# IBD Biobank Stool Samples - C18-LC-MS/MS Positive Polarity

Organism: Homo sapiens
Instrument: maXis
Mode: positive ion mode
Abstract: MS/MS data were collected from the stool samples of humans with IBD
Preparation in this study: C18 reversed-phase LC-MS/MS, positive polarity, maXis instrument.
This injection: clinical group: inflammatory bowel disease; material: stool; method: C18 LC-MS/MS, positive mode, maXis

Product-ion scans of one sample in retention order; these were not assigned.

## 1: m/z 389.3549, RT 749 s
80.0169 : 11
95.9658 : 10
97.1005 : 10
121.0360 : 12
149.0303 : 100
150.0386 : 8
159.0946 : 9
163.1138 : 8
165.0183 : 9
165.9901 : 8
167.0367 : 8
195.1043 : 12
196.1023 : 11
201.1337 : 8
211.1593 : 8
217.0667 : 11
265.2717 : 9
284.3016 : 15
376.9155 : 9
387.2034 : 9
387.3247 : 9
389.3533 : 14

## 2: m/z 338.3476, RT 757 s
94.0746 : 10
109.0655 : 7
109.1050 : 7
114.0941 : 7
126.1067 : 7
135.1221 : 10
140.9865 : 7
142.1265 : 7
156.1390 : 7
179.1104 : 7
192.0056 : 8
202.0524 : 7
206.1731 : 8
214.1027 : 7
252.0889 : 8
255.1446 : 8
259.0513 : 8
262.2670 : 7
265.9529 : 8
284.2948 : 10
323.1160 : 10
338.3480 : 100

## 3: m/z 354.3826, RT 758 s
117.0747 : 9
121.1073 : 10
134.0631 : 10
153.1303 : 10
158.9655 : 10
167.0944 : 12
168.0749 : 10
172.1817 : 12
175.1181 : 9
181.0627 : 9
191.1524 : 9
200.9714 : 11
203.1812 : 9
247.1801 : 12
252.1805 : 9
264.2055 : 9
268.2793 : 9
269.1599 : 15
284.3011 : 68
285.3076 : 15
308.1788 : 10
354.3812 : 100

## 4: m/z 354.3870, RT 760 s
78.0046 : 5
102.0957 : 5
103.0580 : 6
114.0925 : 5
116.1146 : 5
144.1513 : 4
147.0657 : 5
148.0992 : 5
158.1611 : 6
184.9044 : 5
209.1973 : 6
239.2898 : 5
240.2810 : 5
253.9318 : 5
271.0960 : 8
279.9484 : 6
284.3083 : 30
285.3050 : 7
297.3048 : 4
311.2079 : 5
334.1646 : 5
354.3881 : 100

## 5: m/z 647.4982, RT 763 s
147.1282 : 25
153.0636 : 12
189.1761 : 14
233.0894 : 13
270.2870 : 12
291.1305 : 14
307.2048 : 15
321.2674 : 13
327.2271 : 12
327.6732 : 13
347.2000 : 24
348.1981 : 24
352.2854 : 12
357.2274 : 14
385.2506 : 21
400.1842 : 12
401.3263 : 12
441.3192 : 23
515.5163 : 12
585.4206 : 13
587.5532 : 13
647.5034 : 100

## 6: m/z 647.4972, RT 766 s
140.9148 : 11
147.1260 : 14
175.1630 : 11
199.1472 : 11
213.0517 : 15
305.2674 : 11
327.3100 : 10
329.2297 : 12
334.3023 : 11
347.2003 : 30
348.2155 : 10
369.8177 : 11
385.2417 : 18
387.2748 : 11
435.7567 : 10
441.3162 : 18
441.3558 : 18
442.3042 : 11
442.3377 : 11
462.4108 : 10
488.1592 : 11
647.5047 : 100

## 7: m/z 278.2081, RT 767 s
109.1093 : 9
116.9832 : 10
117.0757 : 11
118.0715 : 10
119.0910 : 9
149.0320 : 100
158.1112 : 12
167.0886 : 9
186.1312 : 16
191.0394 : 9
193.1200 : 9
201.1516 : 11
205.1133 : 16
221.1451 : 9
223.1270 : 9
233.1468 : 12
233.9974 : 9
234.1432 : 23
249.2318 : 10
250.1616 : 9
263.1754 : 10
278.2057 : 13

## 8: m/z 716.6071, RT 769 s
70.0218 : 8
114.1108 : 10
131.0927 : 8
142.9477 : 8
175.1455 : 10
185.9041 : 8
247.2698 : 8
252.2807 : 18
264.2815 : 100
265.2831 : 15
266.3015 : 10
272.2699 : 11
283.2974 : 12
310.3178 : 8
411.0861 : 8
505.4111 : 8
506.5222 : 9
518.5222 : 27
519.5232 : 14
520.5201 : 8
537.5342 : 17
698.6041 : 16

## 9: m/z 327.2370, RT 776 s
91.0608 : 7
97.1085 : 7
108.1047 : 7
119.0801 : 7
120.0909 : 7
121.1082 : 9
142.0787 : 8
159.1192 : 7
194.8760 : 8
210.8860 : 9
215.8955 : 16
217.8886 : 8
230.1490 : 6
230.8752 : 7
233.9080 : 8
235.8983 : 16
240.8782 : 11
243.8852 : 8
253.9012 : 9
261.8985 : 8
325.2220 : 19
327.2364 : 100

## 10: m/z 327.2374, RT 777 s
116.9699 : 7
118.9642 : 5
134.0988 : 5
186.2266 : 6
206.1226 : 5
210.8904 : 5
215.8944 : 6
221.8809 : 7
223.8781 : 5
230.8735 : 5
232.8731 : 7
233.9031 : 17
235.9168 : 12
236.0889 : 5
238.8907 : 9
239.8884 : 6
242.0669 : 5
245.8836 : 6
251.9164 : 6
263.8932 : 6
325.2220 : 10
327.2399 : 100

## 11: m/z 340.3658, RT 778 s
95.0899 : 11
102.0898 : 19
105.0697 : 10
145.1024 : 11
155.0240 : 8
158.1007 : 10
158.1532 : 9
175.0483 : 10
199.0356 : 10
219.2099 : 10
228.2085 : 11
241.2048 : 9
248.2449 : 11
253.1200 : 10
270.2863 : 12
272.2147 : 9
283.7910 : 10
284.3137 : 10
295.1793 : 8
336.3494 : 10
338.3545 : 22
340.3657 : 100

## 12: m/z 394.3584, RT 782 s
94.0656 : 1
119.0720 : 1
134.1005 : 16
135.1021 : 1
158.9602 : 1
165.9571 : 1
230.0657 : 1
249.3052 : 1
251.1227 : 1
254.0322 : 1
257.9888 : 1
282.2212 : 1
313.0994 : 1
313.1791 : 2
322.2619 : 4
323.2714 : 4
324.2687 : 1
336.2750 : 1
373.1142 : 1
378.3065 : 1
392.3919 : 1
394.3581 : 100
